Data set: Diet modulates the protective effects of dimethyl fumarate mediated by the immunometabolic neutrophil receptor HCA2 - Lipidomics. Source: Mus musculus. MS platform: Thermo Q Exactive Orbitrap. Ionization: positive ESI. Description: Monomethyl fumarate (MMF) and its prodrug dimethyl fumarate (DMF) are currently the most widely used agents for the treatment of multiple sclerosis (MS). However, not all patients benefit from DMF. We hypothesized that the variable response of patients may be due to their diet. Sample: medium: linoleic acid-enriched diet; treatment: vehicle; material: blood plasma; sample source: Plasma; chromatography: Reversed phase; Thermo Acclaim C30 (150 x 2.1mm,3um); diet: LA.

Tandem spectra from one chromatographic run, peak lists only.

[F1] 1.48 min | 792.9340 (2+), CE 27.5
MZ: 1435.773,1391.744,1348.679,1347.713,1303.692,1259.665,1215.647,1171.616,1069.404,914.430,629.314,585.293,541.266,497.239,453.213,409.183,407.240,365.159,321.131,311.113,277.106,202.741,199.133,177.112,164.290,144.856,133.644,133.086,128.961,111.044
height: 34,42,17,41,46,19,19,22,18,15,20,44,24,27,25,24,12,18,22,11,12,10,12,24,9,10,8,100,9,8

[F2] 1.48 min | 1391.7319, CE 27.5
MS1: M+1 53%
MZ: 1391.745,1047.438,1046.587,939.846,612.498,580.223,171.910
height: 100,5,4,4,4,4,3

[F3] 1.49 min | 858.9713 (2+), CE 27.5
MZ: 1567.874,1523.834,1114.859,673.349,585.292,573.230,541.265,491.651,453.213,398.564,334.626,277.100,276.682,251.895,177.111,172.233,133.154,133.086,127.077,123.015
height: 26,31,21,19,28,20,23,22,24,18,20,18,15,15,19,14,12,100,12,10

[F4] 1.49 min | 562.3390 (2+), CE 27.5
MZ: 358.643,310.130,181.645,133.086,91.954,91.948,89.060,87.044
height: 29,32,30,36,100,62,65,67

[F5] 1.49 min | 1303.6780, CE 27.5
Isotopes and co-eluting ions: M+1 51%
MZ: 1303.687,1226.442,878.489,796.871,648.057,294.194,144.855,111.057,97.886,91.950
height: 100,5,5,5,5,5,5,4,4,27

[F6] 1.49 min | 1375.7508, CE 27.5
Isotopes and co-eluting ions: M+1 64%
MZ: 1375.766,1076.957,1055.809,955.535,936.591,474.679,444.965,323.038,152.864,102.910
height: 100,6,7,7,7,6,6,7,6,6

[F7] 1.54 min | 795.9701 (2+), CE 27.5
MZ: 1553.889,1552.884,1551.868,1312.009,898.897,651.861,468.415,365.518,243.124,225.388,208.854,195.124,177.113,175.097,168.793,165.382,160.230,158.858,146.222,144.746,133.086,131.070,113.059
height: 25,31,33,13,12,10,10,9,11,8,7,10,20,7,6,7,7,6,6,6,100,12,7

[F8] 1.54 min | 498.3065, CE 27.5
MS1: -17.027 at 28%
MZ: 262.905,258.319,257.000,124.096,110.905,92.129,91.954,91.948,56.996
height: 23,21,24,22,24,21,100,54,19

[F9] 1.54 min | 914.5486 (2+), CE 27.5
MZ: 1183.529,733.697,701.300,619.907,455.348,453.838,362.729,352.191,227.456,221.182,204.491,186.420,177.112,158.832,143.517,133.086
height: 28,26,26,24,22,20,26,20,16,18,16,20,28,15,15,100

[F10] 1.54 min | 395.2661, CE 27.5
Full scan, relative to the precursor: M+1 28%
MZ: 378.246,354.031,303.791,235.091,219.174,203.119,163.018,160.077,154.929,123.019,91.953,60.012
height: 86,54,39,36,83,48,40,34,38,34,100,34

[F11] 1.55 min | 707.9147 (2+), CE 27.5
MZ: 1376.740,1375.755,1300.891,1139.095,800.629,463.253,419.229,401.217,382.635,375.205,327.202,283.177,261.281,243.124,239.150,210.583,196.958,195.124,190.575,177.113,175.097,155.071,151.097,147.192,137.060,133.086,131.071,124.753,113.060,111.045,105.429,99.045
height: 8,5,4,3,3,5,4,3,3,4,5,5,3,5,9,3,3,5,3,24,5,7,4,3,5,100,7,3,6,9,3,4

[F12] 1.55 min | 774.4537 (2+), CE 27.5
MZ: 631.450,287.353,283.176,241.924,239.151,195.122,186.534,177.112,155.070,137.060,134.090,133.086,122.792,113.060,111.045
height: 8,6,8,6,6,9,6,24,10,7,10,100,5,7,5

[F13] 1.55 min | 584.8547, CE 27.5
MZ: 568.246,299.139,285.125,184.073,151.150,133.085,123.896,111.117,91.954,91.947,89.060
height: 64,60,50,42,34,35,38,30,100,66,43

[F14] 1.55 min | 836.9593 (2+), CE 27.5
MZ: 1460.631,1407.984,510.895,499.592,462.251,323.200,298.752,286.742,234.917,177.112,133.086,130.518,120.384,119.541,119.049
height: 72,64,46,43,45,56,40,44,41,47,100,30,25,22,29

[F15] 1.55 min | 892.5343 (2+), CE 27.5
MZ: 534.427,449.279,385.324,315.204,261.833,251.870,177.113,166.340,161.633,154.170,142.075,133.086
height: 20,20,19,17,18,18,28,14,12,12,13,100

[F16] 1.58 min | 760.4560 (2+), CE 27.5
MZ: 1506.312,1215.611,716.997,689.046,507.275,459.277,419.229,331.175,327.203,283.177,243.124,239.150,231.536,199.098,195.123,177.113,175.096,155.071,133.086,131.071,117.091,113.060,111.044
height: 4,5,5,4,4,5,4,7,5,6,4,7,4,4,5,28,6,9,100,10,5,7,11

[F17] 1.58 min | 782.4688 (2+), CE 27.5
MZ: 1525.839,1433.207,958.034,507.276,419.226,363.519,318.309,283.174,239.149,234.011,221.138,215.525,201.133,199.095,196.238,188.352,181.086,177.113,155.070,151.097,150.062,137.060,136.369,133.086,131.070,113.060,111.044
height: 7,7,7,5,6,5,5,11,11,5,8,6,4,5,5,5,5,33,4,4,5,8,3,100,8,5,8

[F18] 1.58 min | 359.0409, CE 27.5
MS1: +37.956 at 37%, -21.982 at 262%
MZ: 359.045,337.347,315.056,301.040,287.060,269.049,257.051,255.033,246.307,240.233,204.025,199.991,164.043,138.053,125.097,106.022,102.995,91.953,91.948
height: 100,3,7,11,20,34,5,7,3,9,7,11,3,4,3,3,3,5,3

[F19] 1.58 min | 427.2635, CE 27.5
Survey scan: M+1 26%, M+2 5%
MZ: 427.390,427.268,427.147
height: 1,100,1

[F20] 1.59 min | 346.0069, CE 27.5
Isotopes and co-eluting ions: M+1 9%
MZ: 302.031,129.098,91.951,57.078
height: 100,33,76,26

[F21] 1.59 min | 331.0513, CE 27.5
MZ: 331.050,328.085,310.072,305.066,287.056,271.763,269.046,266.084,261.077,243.065,240.104,238.008,225.055,217.088,206.054,199.076,91.951,56.965,50.926
height: 60,11,23,49,100,9,37,22,28,88,9,10,65,12,9,18,14,8,6

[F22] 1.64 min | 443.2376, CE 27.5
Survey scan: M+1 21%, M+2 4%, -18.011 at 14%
MZ: 443.241,304.326,283.046,223.165,186.080,182.139,143.927,91.950
height: 100,5,5,6,6,6,5,9

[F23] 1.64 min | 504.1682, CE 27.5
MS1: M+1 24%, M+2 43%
MZ: 504.174,298.122,267.080,238.099,207.058,203.118,179.063,175.087,146.060,125.016
height: 14,5,100,8,4,7,7,7,72,8

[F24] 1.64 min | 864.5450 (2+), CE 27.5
MZ: 1109.944,1022.480,940.570,911.429,516.817,347.541,336.113,323.258,279.230,177.113,147.446,147.426,137.060,133.086,132.818
height: 37,38,41,44,35,36,32,69,32,37,25,20,21,100,23

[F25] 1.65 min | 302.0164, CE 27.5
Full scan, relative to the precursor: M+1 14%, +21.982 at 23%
MZ: 284.031,270.124,261.148,230.036,230.000,227.118,217.028,212.026,186.046,172.030,158.061,156.078,155.853,122.949,112.100,91.953,70.065
height: 5,74,17,4,8,100,12,7,6,6,11,9,3,4,54,4,6

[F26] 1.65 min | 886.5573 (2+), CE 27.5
MZ: 1383.558,1103.478,821.879,460.693,432.046,323.259,177.111,133.701,133.086
height: 44,39,40,31,39,100,46,19,100

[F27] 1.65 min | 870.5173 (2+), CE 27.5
MZ: 1330.460,961.702,382.870,290.703,190.103,177.112,166.239,133.086,122.187
height: 23,21,19,17,15,36,12,100,10

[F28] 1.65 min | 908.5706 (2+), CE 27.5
MZ: 1481.008,896.570,507.510,406.051,330.466,305.159,177.113,135.854,133.086
height: 47,56,49,39,33,37,65,23,100

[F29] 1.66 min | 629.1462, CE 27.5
MZ: 608.243,605.108,337.065,170.981,143.894,91.953,89.060,57.011
height: 30,27,60,30,33,100,64,24

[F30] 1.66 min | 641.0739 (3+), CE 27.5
MZ: 1360.119,1180.321,1151.889,1116.995,913.859,900.047,671.936,494.198,430.976,380.527,358.168,357.243,209.574,142.510,137.934,133.085
height: 100,91,86,85,99,87,90,90,92,70,71,71,53,45,44,68

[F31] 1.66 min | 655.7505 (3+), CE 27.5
MZ: 681.217,493.672,383.852,313.228,177.112
height: 97,100,84,74,73

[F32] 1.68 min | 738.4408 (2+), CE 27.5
MZ: 1396.960,568.625,393.739,327.204,307.266,243.125,239.148,177.113,175.098,161.950,155.071,133.086,131.070,123.804,113.060,111.491,111.044
height: 8,6,5,7,6,5,8,26,7,5,6,100,10,6,7,5,8

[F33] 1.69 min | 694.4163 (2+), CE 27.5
MZ: 996.326,734.626,694.418,648.218,586.869,239.148,236.918,199.096,177.113,173.068,133.086,131.071,127.822,111.044
height: 14,12,23,14,15,20,13,15,28,13,100,15,11,24

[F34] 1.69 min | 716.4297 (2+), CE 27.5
MZ: 1401.428,471.004,454.114,450.466,248.372,224.373,197.889,177.113,175.375,167.907,133.086,131.071,127.469,113.060
height: 10,10,8,9,8,9,9,33,8,8,100,10,8,10

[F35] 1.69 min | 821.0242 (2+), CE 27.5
MZ: 1344.417,1303.425,492.480,367.687,347.513,323.259,286.111,212.091,201.089,199.982,177.112,168.870,133.086,123.209,119.664
height: 33,33,27,26,25,26,24,21,19,20,52,19,100,16,16

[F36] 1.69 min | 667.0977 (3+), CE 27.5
MZ: 749.314,737.352,667.101,585.077,532.406,426.174,375.013,357.013,331.055,315.080,285.235,255.700,175.048
height: 5,5,33,4,5,5,100,5,7,38,3,4,3

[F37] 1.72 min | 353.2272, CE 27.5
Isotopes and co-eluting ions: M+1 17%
MZ: 353.231,309.037,219.998,91.950
height: 100,1,1,1

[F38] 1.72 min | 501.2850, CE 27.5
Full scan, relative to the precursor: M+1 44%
MZ: 501.292,483.692,283.123,261.283,259.024,242.227,219.175,91.951,72.071
height: 100,15,31,15,14,14,82,43,12

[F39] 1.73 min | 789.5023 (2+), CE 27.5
MZ: 753.483,497.934,318.254,234.726,192.340,177.112,145.207,133.086,125.416
height: 100,22,19,18,17,21,13,59,14

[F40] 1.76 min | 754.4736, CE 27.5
MZ: 754.481,598.695,488.357,456.408,403.185,349.257,348.897,158.005,150.107,133.086,104.108,91.955,91.949,89.060
height: 100,12,11,10,11,11,11,11,10,23,15,22,24,38
